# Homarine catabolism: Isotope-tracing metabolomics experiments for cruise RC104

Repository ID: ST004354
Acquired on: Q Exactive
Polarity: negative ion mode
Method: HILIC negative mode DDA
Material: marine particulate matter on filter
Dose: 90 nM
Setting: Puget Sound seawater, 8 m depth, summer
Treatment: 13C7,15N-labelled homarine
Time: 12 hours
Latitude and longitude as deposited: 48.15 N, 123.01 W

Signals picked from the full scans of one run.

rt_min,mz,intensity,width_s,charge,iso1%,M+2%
2.38,111.0439,2.1e4,43,-,-,-
2.38,215.0920,2.1e4,9,-,-,-
2.38,259.0821,2.0e4,11,-,-,-
2.38,273.0980,2.0e4,17,-,-,-
2.38,257.1030,1.8e4,10,-,-,-
2.38,357.2143,1.8e4,6,-,-,-
2.38,139.0753,1.7e4,11,-,-,-
2.38,379.1757,1.7e4,7,-,-,-
2.38,223.0969,1.6e4,20,-,-,-
2.38,337.1655,1.5e4,7,-,-,-
2.38,267.1238,1.5e4,11,-,-,-
2.38,83.0490,1.5e4,16,-,-,-
2.38,123.0439,1.3e4,7,-,-,-
2.41,207.1020,8.7e4,7,-,-,-
2.41,208.1099,8.0e4,7,-,-,-
2.41,199.0607,6.3e4,7,-,-,-
2.41,115.0389,3.7e4,7,-,-,-
2.41,61.0361,3.7e4,11,-,-,-
2.41,201.0761,2.9e4,9,-,-,-
2.41,159.1017,2.8e4,11,-,-,-
2.41,201.1240,2.8e4,6,-,-,-
2.41,171.0653,2.6e4,8,-,-,-
2.41,179.0705,2.4e4,8,-,-,-
2.41,415.2125,2.1e4,6,-,-,-
2.41,153.0547,1.8e4,21,-,-,-
2.41,231.0872,1.7e4,12,-,-,-
2.41,215.0993,1.6e4,9,-,-,-
2.41,97.0282,1.5e4,11,-,-,-
2.41,187.0969,1.5e4,15,-,-,-
2.41,135.0804,1.3e4,13,-,-,-
2.43,265.1291,7.7e4,7,-,-,-
2.43,314.0840,3.9e4,6,-,-,-
2.43,178.0263,3.1e4,6,-,-,-
2.43,61.0040,1.6e4,16,-,-,-
2.46,357.0614,5.1e4,8,-,-,-
2.46,211.2806,4.5e4,13,-,-,-
2.46,224.9847,3.3e4,26,-,-,-
2.46,141.0547,2.4e4,20,-,-,-
2.46,94.9917,1.8e4,28,-,-,-
2.46,156.0558,1.4e4,32,-,-,-
2.46,184.0067,1.3e4,17,-,-,-
2.48,121.0283,3.7e4,11,-,-,-
2.48,147.0665,2.6e4,9,-,-,-
2.48,222.9143,2.5e4,28,-,-,-
2.48,159.0667,2.1e4,15,-,-,-
2.50,272.0184,3.2e4,13,-,-,-
2.50,90.9323,1.9e4,63,-,-,-
2.50,110.0429,1.8e4,24,-,-,-
2.52,228.9315,9.6e4,119,-,-,-
2.54,188.9386,1.1e5,125,-,-,-
2.54,156.9422,4.1e4,25,-,-,-
2.54,244.9055,3.8e4,47,-,-,-
2.54,209.0448,3.4e4,15,-,-,-
2.54,99.9245,2.9e4,22,-,-,-
2.56,61.0164,3.7e4,13,-,-,-
2.56,334.8960,2.7e4,38,-,-,-
2.56,310.8775,2.4e4,30,-,-,-
2.56,178.9332,1.8e4,76,-,-,-
2.56,118.9409,1.7e4,26,-,-,-
2.58,273.9169,1.6e4,21,-,-,-
2.60,294.9034,4.6e4,58,-,-,-
2.60,98.9656,2.7e4,79,-,-,-
2.63,107.0432,8.0e4,19,-,-,-
2.63,136.0505,6.7e4,28,-,-,-
2.63,111.0551,6.5e4,26,-,-,-
2.63,110.0347,5.7e4,13,-,-,-
2.63,68.0129,4.7e4,16,-,-,-
2.63,98.0235,3.9e4,31,-,-,-
2.63,159.0666,3.3e4,5,-,-,-
2.63,134.0713,3.3e4,16,-,-,-
2.63,189.0774,2.7e4,17,-,-,-
2.63,173.0825,2.6e4,24,-,-,-
2.63,108.0191,2.5e4,21,-,-,-
2.63,107.0368,1.9e4,16,-,-,-
2.63,162.0776,1.6e4,17,-,-,-
2.63,74.9926,1.5e4,26,-,-,-
2.65,98.9545,1.0e5,19,-,-,-
2.65,161.0460,1.8e4,26,-,-,-
2.65,125.0596,1.4e4,24,-,-,-
2.65,146.0544,1.3e4,10,-,-,-
2.69,61.0170,3.2e4,18,-,-,-
2.69,400.8675,1.8e4,38,-,-,-
2.71,131.0352,9.8e4,8,-,-,-
2.71,123.0552,8.6e4,14,-,-,-
2.71,134.0349,8.3e4,10,-,-,-
2.71,118.0398,8.1e4,5,-,-,-
2.71,130.0399,7.9e4,5,-,-,-
2.71,133.0508,7.1e4,14,-,-,-
2.71,121.0507,7.0e4,14,-,-,-
2.71,171.0667,7.0e4,6,-,-,-
2.71,148.0506,6.9e4,28,-,-,-
2.71,159.0667,6.4e4,7,-,-,-
2.71,147.0666,6.1e4,10,-,-,-
2.71,157.0510,5.5e4,5,-,-,-
2.71,150.0663,5.5e4,24,-,-,-
2.71,96.0554,5.4e4,8,-,-,-
2.71,122.0348,4.4e4,30,-,-,-
2.71,108.0554,4.4e4,8,-,-,-
2.71,186.0777,4.3e4,9,-,-,-
2.71,144.0557,4.1e4,12,-,-,-
